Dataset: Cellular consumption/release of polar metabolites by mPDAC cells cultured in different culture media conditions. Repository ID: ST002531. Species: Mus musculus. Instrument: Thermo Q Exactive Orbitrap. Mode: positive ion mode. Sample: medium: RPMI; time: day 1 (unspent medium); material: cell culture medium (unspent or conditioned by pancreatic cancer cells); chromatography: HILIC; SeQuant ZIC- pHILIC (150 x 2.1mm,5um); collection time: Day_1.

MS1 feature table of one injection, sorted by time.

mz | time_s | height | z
90.092 | 628 | 2.0e5 | -
154.045 | 628 | 1.8e5 | -
135.072 | 628 | 1.6e5 | -
160.097 | 628 | 1.6e5 | -
753.786 | 628 | 1.6e5 | -
213.094 | 628 | 1.5e5 | -
137.083 | 628 | 1.4e5 | -
523.456 | 628 | 1.2e5 | -
359.149 | 628 | 1.2e5 | -
87.603 | 628 | 1.1e5 | -
279.160 | 628 | 9.5e4 | -
286.201 | 628 | 8.3e4 | -
74.228 | 628 | 8.0e4 | -
78.775 | 628 | 7.9e4 | -
115.985 | 628 | 6.9e4 | -
90.458 | 628 | 6.9e4 | -
153.065 | 629 | 3.3e5 | -
153.062 | 629 | 3.0e5 | -
159.077 | 629 | 3.0e5 | -
315.159 | 629 | 2.3e5 | -
238.181 | 629 | 2.1e5 | -
74.079 | 629 | 2.1e5 | -
203.103 | 629 | 1.9e5 | -
259.141 | 629 | 1.9e5 | -
257.081 | 629 | 1.7e5 | -
363.240 | 629 | 1.6e5 | -
228.109 | 629 | 1.5e5 | -
469.811 | 629 | 1.3e5 | -
294.444 | 629 | 1.3e5 | -
324.219 | 629 | 1.3e5 | -
205.904 | 629 | 1.1e5 | -
245.196 | 629 | 1.1e5 | -
287.218 | 629 | 1.0e5 | -
111.056 | 629 | 1.0e5 | -
144.157 | 629 | 9.8e4 | -
98.831 | 629 | 8.9e4 | -
138.046 | 629 | 8.1e4 | -
93.019 | 629 | 7.6e4 | -
296.157 | 631 | 6.0e5 | -
154.084 | 631 | 3.1e5 | -
